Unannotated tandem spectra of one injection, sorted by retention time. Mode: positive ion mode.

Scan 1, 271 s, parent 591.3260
mz_array: [180.102, 343.168, 344.172, 345.182, 346.183, 468.245, 470.264, 471.268, 589.316]
intensity_array: [7, 12, 20, 46, 9, 4, 100, 16, 5]

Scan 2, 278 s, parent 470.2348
mz_array: [122.096, 126.091, 138.053, 287.137, 317.158, 327.140, 329.145, 330.129, 345.145, 346.147, 347.159, 412.225]
intensity_array: [6, 10, 7, 17, 10, 9, 5, 8, 100, 14, 18, 5]

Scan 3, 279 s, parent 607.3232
mz_array: [83.085, 124.075, 164.075, 180.101, 181.107, 287.140, 300.155, 301.156, 302.165, 303.170, 304.183, 317.145, 319.165, 357.187]
intensity_array: [6, 5, 7, 100, 14, 5, 5, 11, 5, 46, 9, 15, 5, 9]

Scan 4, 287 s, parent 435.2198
mz_array: [112.078, 116.069, 151.121, 180.083, 192.074, 205.078, 206.082, 207.092, 208.095, 235.098, 267.119, 273.219, 331.183, 414.333]
intensity_array: [12, 10, 15, 22, 13, 15, 17, 100, 21, 16, 8, 9, 7, 29]

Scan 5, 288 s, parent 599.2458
mz_array: [168.104, 180.084, 197.087, 207.092, 208.096, 235.098, 303.172, 345.180, 377.151, 378.153, 405.156, 471.272, 596.317, 596.349]
intensity_array: [6, 9, 6, 100, 25, 8, 5, 7, 17, 7, 8, 8, 6, 10]

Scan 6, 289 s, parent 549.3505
mz_array: [299.175, 300.183, 301.187, 424.258, 425.266, 426.275, 549.343]
intensity_array: [64, 100, 22, 11, 18, 7, 21]

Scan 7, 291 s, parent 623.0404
mz_array: [290.930, 331.955, 351.962, 393.972, 413.980, 415.970, 455.987, 457.979, 475.993, 477.989, 540.005, 541.012, 558.015, 623.033]
intensity_array: [4, 7, 5, 11, 6, 8, 13, 5, 18, 38, 90, 10, 30, 100]

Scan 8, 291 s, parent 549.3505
mz_array: [299.175, 300.182, 301.187, 424.260, 425.267, 426.269, 547.328, 549.345]
intensity_array: [61, 100, 21, 10, 20, 7, 4, 26]

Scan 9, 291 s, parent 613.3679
mz_array: [126.092, 180.101, 181.106, 303.171, 305.186, 488.212]
intensity_array: [4, 100, 16, 7, 11, 6]

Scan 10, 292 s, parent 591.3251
mz_array: [299.139, 300.142, 348.207, 406.209, 421.236, 464.218, 465.224, 466.233, 467.238, 468.239, 589.300, 591.317]
intensity_array: [41, 6, 7, 8, 5, 19, 23, 100, 34, 6, 6, 17]

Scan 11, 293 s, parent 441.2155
mz_array: [97.067, 123.042, 126.090, 137.058, 166.086, 181.083, 192.079, 206.082, 207.092, 208.096, 235.099, 237.110, 308.069, 441.221]
intensity_array: [13, 23, 16, 29, 14, 16, 21, 16, 100, 25, 17, 16, 17, 13]

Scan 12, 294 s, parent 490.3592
mz_array: [121.064, 161.132, 165.091, 255.210, 273.221, 274.223, 383.295, 384.299, 412.320, 413.321, 430.331, 431.334, 472.344, 490.353]
intensity_array: [8, 21, 7, 23, 51, 10, 30, 11, 35, 13, 100, 31, 13, 36]

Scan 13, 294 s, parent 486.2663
mz_array: [161.096, 161.133, 178.120, 255.210, 273.222, 274.226, 383.294, 412.321, 413.317, 430.332, 431.335, 472.340, 486.259]
intensity_array: [7, 22, 5, 20, 60, 6, 31, 32, 5, 100, 5, 13, 9]

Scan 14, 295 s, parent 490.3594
mz_array: [121.065, 161.096, 161.132, 165.092, 255.210, 273.221, 274.225, 383.293, 384.298, 412.320, 413.319, 430.331, 431.335, 472.341]
intensity_array: [10, 7, 26, 9, 23, 69, 15, 31, 9, 38, 9, 100, 33, 17]

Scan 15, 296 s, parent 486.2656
mz_array: [121.065, 161.096, 161.133, 165.091, 255.211, 273.221, 274.226, 361.172, 383.294, 412.321, 413.321, 430.332, 431.332, 472.343]
intensity_array: [10, 9, 25, 10, 21, 64, 8, 8, 35, 50, 7, 100, 11, 19]

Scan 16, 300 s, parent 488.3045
mz_array: [93.073, 133.099, 161.133, 225.073, 273.227, 383.299, 412.323, 413.266, 414.275, 430.331, 431.332, 452.275, 470.284, 488.300]
intensity_array: [4, 3, 3, 2, 7, 6, 6, 11, 3, 7, 4, 3, 7, 100]

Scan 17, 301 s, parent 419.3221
mz_array: [171.068, 180.081, 190.065, 192.078, 205.076, 206.084, 207.091, 208.094]
intensity_array: [11, 21, 6, 12, 6, 16, 100, 4]

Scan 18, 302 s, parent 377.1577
mz_array: [165.070, 171.068, 180.079, 191.075, 192.081, 193.083, 207.092, 208.097, 241.074, 243.089, 258.106, 281.089, 282.096, 377.153]
intensity_array: [7, 7, 7, 6, 100, 9, 42, 6, 12, 6, 8, 6, 12, 11]

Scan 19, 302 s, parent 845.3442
mz_array: [192.083, 207.091, 208.093, 235.098, 377.151, 378.162, 379.146, 405.159, 406.160, 407.156, 423.168, 424.171, 425.170, 426.166]
intensity_array: [8, 64, 6, 16, 29, 8, 9, 58, 18, 16, 100, 22, 30, 11]

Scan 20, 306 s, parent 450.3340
mz_array: [168.082, 169.065, 178.064, 194.072, 195.090, 196.075, 205.077, 206.059, 207.068, 208.063, 222.078, 223.086, 224.090, 251.092]
intensity_array: [14, 5, 10, 39, 22, 38, 19, 15, 8, 5, 7, 100, 8, 29]

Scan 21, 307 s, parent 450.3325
mz_array: [168.081, 178.068, 194.073, 195.088, 196.076, 197.076, 205.077, 206.060, 208.063, 221.073, 222.080, 223.086, 224.091, 251.093]
intensity_array: [8, 8, 30, 14, 41, 6, 22, 18, 9, 6, 9, 100, 8, 18]

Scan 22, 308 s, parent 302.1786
mz_array: [66.046, 69.069, 84.081, 112.077, 123.044, 124.049, 136.074, 138.091, 141.069, 164.106, 169.065, 178.122, 215.117, 243.148]
intensity_array: [9, 13, 10, 43, 100, 9, 8, 17, 25, 12, 15, 10, 11, 8]

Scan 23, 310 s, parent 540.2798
mz_array: [162.112, 163.118, 194.098, 208.081, 235.093, 237.112, 250.811, 305.136, 379.164, 401.698, 418.204, 481.196, 538.247, 538.341]
intensity_array: [100, 17, 8, 7, 12, 6, 6, 6, 7, 6, 6, 11, 8, 6]

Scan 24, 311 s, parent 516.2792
mz_array: [103.039, 123.041, 123.080, 162.113, 235.147, 367.173, 457.197]
intensity_array: [11, 5, 6, 100, 5, 7, 14]

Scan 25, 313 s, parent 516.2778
mz_array: [123.041, 131.081, 137.053, 142.939, 162.112, 244.088, 267.117, 338.169, 345.148, 359.260, 397.272, 419.256, 464.218, 479.201]
intensity_array: [9, 5, 6, 100, 50, 7, 8, 5, 6, 5, 8, 5, 6, 6]

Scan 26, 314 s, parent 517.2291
mz_array: [142.938, 144.935, 157.100, 162.109, 167.074]
intensity_array: [100, 4, 4, 12, 4]

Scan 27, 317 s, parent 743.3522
mz_array: [180.101, 181.104, 207.089, 235.097, 303.170, 305.187, 375.136, 393.142, 403.144, 405.140, 421.156, 423.151, 439.163, 613.131]
intensity_array: [100, 18, 20, 9, 9, 10, 16, 9, 36, 9, 31, 10, 26, 7]

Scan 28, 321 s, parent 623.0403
mz_array: [289.945, 331.955, 351.961, 393.967, 413.974, 415.973, 455.988, 457.983, 475.992, 477.988, 540.006, 541.009, 558.017, 559.013]
intensity_array: [6, 14, 8, 18, 10, 15, 20, 8, 17, 39, 100, 14, 31, 5]

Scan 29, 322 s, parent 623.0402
mz_array: [331.953, 351.959, 393.975, 413.978, 415.974, 455.989, 475.997, 477.993, 478.984, 540.006, 541.005, 558.017, 623.032]
intensity_array: [5, 6, 13, 8, 9, 13, 14, 28, 4, 82, 10, 26, 100]

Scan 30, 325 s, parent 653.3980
mz_array: [126.093, 134.096, 194.119, 236.128, 237.129, 328.140, 361.211, 362.212, 470.265]
intensity_array: [7, 8, 5, 100, 21, 5, 32, 8, 6]

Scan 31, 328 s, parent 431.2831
mz_array: [121.063, 153.068, 169.101, 178.078, 180.082, 183.035, 190.065, 191.073, 192.071, 205.080, 206.085, 207.092, 235.097, 305.134]
intensity_array: [6, 6, 7, 8, 37, 7, 19, 19, 13, 7, 34, 100, 15, 6]

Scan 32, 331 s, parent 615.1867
mz_array: [180.103, 539.256, 615.180]
intensity_array: [7, 5, 100]

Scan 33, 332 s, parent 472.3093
mz_array: [86.094, 139.107, 181.080, 213.168, 284.789, 356.088, 399.325, 454.296, 455.293]
intensity_array: [59, 78, 82, 82, 64, 70, 64, 100, 75]

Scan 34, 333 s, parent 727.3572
mz_array: [180.102, 181.105, 192.081, 207.092, 305.185, 377.153, 378.153, 405.160, 406.160, 423.172, 424.174, 425.166]
intensity_array: [100, 9, 13, 23, 9, 13, 5, 9, 4, 28, 8, 10]

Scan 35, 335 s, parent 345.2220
mz_array: [146.060, 147.056, 161.070, 162.055, 170.059, 184.077, 185.073, 187.087, 199.087, 205.062, 206.068, 284.201, 285.197, 286.201]
intensity_array: [33, 25, 19, 14, 20, 43, 14, 20, 19, 12, 17, 53, 100, 15]

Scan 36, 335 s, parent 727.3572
mz_array: [180.102, 181.105, 207.092, 305.185, 377.156, 378.158, 405.157, 406.165, 423.172, 424.172, 425.167]
intensity_array: [100, 12, 23, 10, 16, 5, 13, 6, 22, 10, 11]

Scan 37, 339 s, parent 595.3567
mz_array: [180.102, 181.105, 303.170, 304.172, 470.266]
intensity_array: [100, 11, 34, 7, 7]

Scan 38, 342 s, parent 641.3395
mz_array: [140.070, 212.069, 224.065, 225.066, 315.172, 316.172, 335.131, 337.149, 338.156, 349.149, 355.157, 621.322, 639.339, 641.330]
intensity_array: [7, 10, 67, 6, 22, 8, 21, 100, 20, 37, 10, 11, 6, 42]

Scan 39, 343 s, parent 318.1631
mz_array: [93.070, 126.091, 180.102, 181.105, 204.035, 206.049, 224.058, 242.065]
intensity_array: [9, 7, 100, 11, 5, 45, 18, 11]

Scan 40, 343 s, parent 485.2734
mz_array: [103.038, 123.042, 162.112, 163.113, 165.052, 180.099, 194.086, 209.080, 263.177, 324.167, 349.145, 426.201, 427.193, 428.207]
intensity_array: [9, 8, 100, 11, 7, 7, 5, 6, 5, 10, 7, 10, 6, 6]

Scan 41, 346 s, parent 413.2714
mz_array: [271.219, 413.267]
intensity_array: [4, 100]

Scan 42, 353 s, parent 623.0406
mz_array: [331.954, 351.961, 393.970, 413.976, 415.972, 455.987, 457.986, 475.993, 477.992, 478.988, 540.006, 541.007, 558.018, 623.032]
intensity_array: [6, 5, 18, 12, 17, 18, 5, 15, 38, 6, 94, 9, 31, 100]

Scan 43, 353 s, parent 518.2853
mz_array: [197.078, 395.229, 396.230, 413.233, 414.240, 415.247, 431.247, 432.253, 447.245, 449.256, 450.262, 467.267, 469.263, 515.294]
intensity_array: [10, 38, 11, 79, 17, 12, 100, 26, 8, 68, 13, 34, 11, 10]

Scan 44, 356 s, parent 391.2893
mz_array: [107.086, 119.085, 133.101, 145.101, 147.116, 149.132, 159.116, 199.148, 201.163, 213.163, 215.179, 227.179, 309.257, 355.264]
intensity_array: [25, 21, 23, 100, 31, 35, 22, 40, 27, 26, 28, 20, 89, 36]

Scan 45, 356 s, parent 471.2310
mz_array: [80.947, 123.042, 281.137, 411.219, 413.262, 414.271, 429.227, 430.234, 435.248, 436.249, 437.256, 447.246, 449.248, 469.249]
intensity_array: [11, 6, 4, 8, 47, 9, 7, 7, 100, 45, 8, 5, 5, 6]

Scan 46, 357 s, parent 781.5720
mz_array: [309.258, 310.262, 337.251, 355.264, 356.267, 373.274, 374.279, 391.285, 392.287]
intensity_array: [25, 5, 10, 57, 15, 100, 24, 45, 17]

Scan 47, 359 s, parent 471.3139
mz_array: [80.949, 97.062, 119.086, 267.115, 412.224, 413.272, 414.273, 435.248, 436.249, 437.270, 448.241, 465.251]
intensity_array: [23, 8, 11, 9, 9, 19, 10, 100, 31, 9, 11, 10]

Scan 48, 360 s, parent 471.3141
mz_array: [80.947, 134.020, 413.267, 435.250, 436.247, 437.263, 447.235, 469.295, 471.309]
intensity_array: [5, 5, 16, 64, 12, 9, 6, 5, 100]

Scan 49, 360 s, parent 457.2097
mz_array: [116.017, 137.059, 235.130, 287.202, 413.265, 413.386, 414.274, 415.273]
intensity_array: [5, 7, 6, 7, 100, 6, 34, 20]

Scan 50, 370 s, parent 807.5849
mz_array: [123.041, 413.267, 415.282, 416.287, 417.295, 433.289]
intensity_array: [4, 6, 100, 34, 4, 13]

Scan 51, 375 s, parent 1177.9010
mz_array: [357.279, 358.282, 375.290, 376.292, 393.299, 767.583, 768.588, 785.593, 786.596, 787.599]
intensity_array: [80, 20, 41, 11, 8, 11, 6, 100, 52, 14]

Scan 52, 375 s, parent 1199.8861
mz_array: [415.282, 416.286, 433.292, 807.575, 808.579, 809.582]
intensity_array: [92, 24, 7, 100, 49, 16]

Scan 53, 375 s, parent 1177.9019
mz_array: [357.279, 358.282, 375.289, 376.293, 393.300, 767.583, 768.587, 785.593, 786.596, 787.601]
intensity_array: [88, 21, 45, 11, 7, 11, 6, 100, 54, 14]

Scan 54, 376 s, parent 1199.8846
mz_array: [415.282, 416.285, 433.293, 807.575, 808.578, 809.581]
intensity_array: [70, 18, 5, 100, 49, 14]

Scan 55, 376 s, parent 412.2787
mz_array: [107.087, 147.117, 161.132, 175.150, 181.122, 201.165, 215.180, 247.170, 261.186, 275.200, 339.266, 357.279, 358.282, 397.312]
intensity_array: [7, 6, 7, 6, 6, 5, 8, 6, 9, 9, 12, 100, 26, 14]

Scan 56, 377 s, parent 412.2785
mz_array: [135.116, 159.115, 161.135, 175.147, 181.122, 187.149, 213.165, 215.179, 221.151, 261.183, 357.278, 358.281, 395.227, 397.309]
intensity_array: [5, 6, 5, 5, 5, 5, 6, 7, 6, 5, 100, 30, 5, 45]

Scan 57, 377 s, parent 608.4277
mz_array: [211.098, 215.182, 243.213, 339.268, 345.150, 357.277, 358.280, 359.282, 403.263, 412.271, 412.775, 449.258, 579.211, 605.331]
intensity_array: [5, 5, 8, 8, 8, 100, 39, 7, 9, 19, 8, 13, 5, 6]

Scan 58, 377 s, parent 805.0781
mz_array: [413.267, 415.282, 416.285, 433.292]
intensity_array: [7, 100, 20, 8]

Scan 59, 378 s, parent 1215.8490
mz_array: [433.264, 821.511, 823.539, 824.544, 825.569, 826.552, 827.535, 829.554, 898.461]
intensity_array: [5, 12, 100, 62, 12, 8, 6, 19, 5]

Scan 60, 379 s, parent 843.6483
mz_array: [137.056, 207.045, 357.278, 358.283, 375.284, 397.309, 398.314, 399.321, 413.306, 414.271, 415.320, 416.323, 449.297, 626.385]
intensity_array: [7, 6, 10, 6, 7, 100, 25, 7, 10, 6, 99, 43, 7, 9]

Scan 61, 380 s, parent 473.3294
mz_array: [80.948, 82.078, 101.060, 377.174, 395.217, 413.263, 415.281, 431.240, 435.241, 437.265, 447.237, 449.257, 471.318, 473.324]
intensity_array: [10, 3, 3, 3, 2, 3, 10, 7, 9, 7, 5, 4, 4, 100]

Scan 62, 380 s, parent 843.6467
mz_array: [357.280, 376.211, 395.288, 397.310, 398.314, 399.311, 413.306, 414.307, 415.322, 416.324, 449.303, 451.198, 839.512, 840.504]
intensity_array: [8, 5, 5, 100, 37, 5, 5, 4, 92, 34, 7, 5, 5, 5]

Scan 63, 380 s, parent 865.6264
mz_array: [413.265, 416.334, 437.257, 471.222, 473.241, 473.325, 474.242, 474.327, 475.243, 475.299, 475.337, 476.246, 476.338, 491.344]
intensity_array: [13, 6, 10, 17, 73, 100, 29, 30, 14, 9, 5, 5, 5, 5]

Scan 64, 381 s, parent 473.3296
mz_array: [80.947, 119.086, 395.227, 413.261, 415.278, 429.229, 431.247, 432.257, 435.250, 437.261, 447.239, 449.257, 471.310, 473.324]
intensity_array: [26, 12, 8, 13, 15, 8, 8, 9, 10, 25, 14, 9, 9, 100]

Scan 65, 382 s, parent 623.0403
mz_array: [331.953, 351.960, 373.964, 393.970, 413.976, 415.975, 455.989, 475.993, 476.998, 477.989, 540.005, 541.009, 558.015, 623.033]
intensity_array: [8, 7, 4, 15, 9, 11, 13, 14, 4, 30, 90, 8, 27, 100]

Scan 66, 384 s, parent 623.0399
mz_array: [331.951, 351.966, 353.955, 393.973, 413.976, 415.973, 455.987, 457.987, 475.993, 477.989, 540.007, 541.007, 558.016, 623.031]
intensity_array: [10, 6, 5, 17, 9, 8, 14, 5, 15, 39, 100, 9, 30, 89]

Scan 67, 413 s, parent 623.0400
mz_array: [289.944, 331.956, 351.962, 393.969, 413.978, 415.971, 455.987, 457.983, 475.995, 477.990, 540.005, 541.008, 558.017, 623.031]
intensity_array: [6, 6, 6, 17, 15, 12, 17, 5, 17, 30, 94, 12, 26, 100]

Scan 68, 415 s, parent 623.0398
mz_array: [289.943, 331.952, 351.960, 393.969, 413.980, 415.974, 455.987, 457.984, 475.992, 477.992, 540.006, 541.007, 558.017, 623.031]
intensity_array: [5, 11, 5, 18, 9, 14, 16, 5, 15, 32, 99, 10, 20, 100]

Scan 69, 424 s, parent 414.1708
mz_array: [171.072, 180.078, 192.081, 206.081, 207.092, 208.096, 235.097, 258.106, 282.101, 298.122, 341.179, 362.141, 363.142, 377.151]
intensity_array: [16, 7, 14, 7, 100, 19, 10, 8, 7, 5, 16, 7, 5, 22]

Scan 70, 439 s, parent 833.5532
mz_array: [80.948, 82.946, 457.245, 458.250, 459.241, 460.251]
intensity_array: [20, 4, 100, 15, 27, 5]

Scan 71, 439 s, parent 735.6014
mz_array: [121.101, 135.118, 163.146, 195.141, 203.178, 209.153, 219.174, 323.270, 324.274, 341.284, 342.291, 359.292, 360.296, 361.297]
intensity_array: [11, 14, 14, 13, 12, 11, 9, 24, 12, 13, 11, 100, 35, 8]

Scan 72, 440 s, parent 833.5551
mz_array: [80.948, 82.948, 123.041, 207.145, 397.196, 433.261, 457.247, 458.248, 459.247, 460.250]
intensity_array: [27, 12, 6, 4, 5, 5, 100, 28, 39, 7]

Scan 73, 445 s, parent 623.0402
mz_array: [269.934, 289.945, 331.951, 393.972, 413.976, 415.971, 455.985, 457.983, 475.992, 477.989, 540.005, 541.010, 558.016, 623.032]
intensity_array: [6, 5, 7, 12, 12, 13, 17, 6, 20, 31, 91, 9, 22, 100]

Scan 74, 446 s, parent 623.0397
mz_array: [269.938, 291.938, 331.954, 393.972, 413.976, 415.969, 455.988, 475.997, 477.988, 478.986, 540.005, 541.009, 558.019, 623.033]
intensity_array: [6, 5, 8, 18, 9, 11, 17, 16, 32, 6, 88, 11, 23, 100]

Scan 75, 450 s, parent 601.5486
mz_array: [135.117, 139.111, 149.131, 153.128, 163.147, 177.164, 181.159, 195.174, 247.242, 248.245, 265.253, 266.255, 283.263, 284.265]
intensity_array: [19, 20, 18, 13, 13, 18, 16, 16, 70, 17, 100, 24, 90, 20]

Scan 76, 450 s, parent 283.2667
mz_array: [67.054, 69.070, 79.054, 81.070, 83.085, 91.054, 93.070, 95.085, 97.064, 97.101, 107.085, 109.101, 121.101, 135.117]
intensity_array: [37, 100, 67, 74, 65, 40, 91, 87, 48, 52, 82, 31, 68, 43]

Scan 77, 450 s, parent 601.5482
mz_array: [135.116, 139.111, 149.132, 153.127, 163.148, 167.143, 177.163, 181.158, 247.242, 248.245, 265.253, 266.256, 283.263, 284.267]
intensity_array: [16, 19, 18, 17, 15, 14, 13, 15, 66, 15, 100, 20, 85, 18]

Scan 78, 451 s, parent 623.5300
mz_array: [323.256, 324.259, 540.007, 622.030]
intensity_array: [73, 16, 10, 100]

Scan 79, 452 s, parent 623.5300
mz_array: [323.255, 324.258, 540.006, 622.029]
intensity_array: [38, 7, 11, 100]

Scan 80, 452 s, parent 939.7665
mz_array: [339.218, 345.237, 639.486, 640.492, 641.487]
intensity_array: [4, 40, 100, 41, 9]

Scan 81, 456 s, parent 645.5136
mz_array: [123.042, 137.058, 181.085, 195.101, 311.146, 315.082, 343.215, 345.237, 346.240, 347.245, 375.189, 624.678, 643.293]
intensity_array: [7, 7, 10, 5, 7, 6, 5, 100, 26, 6, 6, 5, 7]

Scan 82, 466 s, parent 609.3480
mz_array: [79.058, 137.056, 179.070, 237.113, 253.104, 405.187, 437.172]
intensity_array: [55, 80, 53, 100, 87, 66, 49]

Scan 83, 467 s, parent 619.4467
mz_array: [248.976, 351.957, 393.970, 413.977, 415.971, 455.986, 457.978, 475.995, 477.987, 496.005, 540.007, 541.011, 558.017]
intensity_array: [4, 6, 12, 7, 13, 18, 9, 18, 24, 7, 100, 17, 34]

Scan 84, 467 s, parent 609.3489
mz_array: [137.056, 193.083, 237.112, 607.317, 609.342]
intensity_array: [6, 6, 12, 8, 100]

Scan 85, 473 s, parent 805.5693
mz_array: [97.065, 197.078, 385.188]
intensity_array: [100, 87, 60]

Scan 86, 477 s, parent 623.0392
mz_array: [287.947, 331.957, 351.962, 373.965, 393.971, 413.979, 415.973, 455.986, 475.996, 477.989, 540.007, 541.007, 558.017, 623.031]
intensity_array: [6, 9, 5, 5, 19, 14, 8, 18, 19, 28, 86, 8, 23, 100]

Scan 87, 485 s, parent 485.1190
mz_array: [137.057, 163.072, 197.077, 209.085, 237.108, 295.154, 482.261, 483.248, 483.336, 483.393]
intensity_array: [30, 31, 52, 30, 39, 36, 29, 100, 49, 28]

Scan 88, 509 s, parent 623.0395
mz_array: [289.947, 331.955, 351.961, 353.957, 393.969, 413.979, 415.971, 455.987, 475.993, 477.992, 478.986, 540.005, 541.007, 558.019]
intensity_array: [6, 9, 9, 7, 19, 9, 12, 23, 27, 31, 7, 100, 21, 40]

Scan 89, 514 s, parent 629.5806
mz_array: [83.087, 97.101, 109.101, 121.100, 135.116, 139.113, 181.158, 241.213, 247.241, 248.245, 265.251, 266.253, 297.279, 298.281]
intensity_array: [7, 10, 5, 6, 9, 5, 6, 7, 46, 9, 57, 12, 100, 20]

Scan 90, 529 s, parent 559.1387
mz_array: [123.040, 128.953, 158.964, 179.073, 237.107, 283.117, 311.152, 440.223, 459.280, 557.429, 559.134]
intensity_array: [7, 4, 7, 4, 5, 4, 4, 5, 4, 5, 100]

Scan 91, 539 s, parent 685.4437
mz_array: [158.966, 163.074, 181.081, 184.883, 193.084, 195.099, 211.098, 216.923, 226.952, 267.122, 295.114, 323.141, 683.373, 685.436]
intensity_array: [7, 7, 8, 7, 9, 7, 7, 13, 11, 9, 7, 9, 7, 100]

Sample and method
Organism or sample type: Homo sapiens
Acquired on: maXis
Study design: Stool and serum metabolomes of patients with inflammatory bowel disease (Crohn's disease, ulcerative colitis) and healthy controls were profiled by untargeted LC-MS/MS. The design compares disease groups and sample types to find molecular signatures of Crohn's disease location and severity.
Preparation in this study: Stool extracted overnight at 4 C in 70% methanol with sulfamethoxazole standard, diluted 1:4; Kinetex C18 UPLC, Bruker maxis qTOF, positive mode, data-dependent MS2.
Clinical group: Crohn's disease
Material: feces
Title: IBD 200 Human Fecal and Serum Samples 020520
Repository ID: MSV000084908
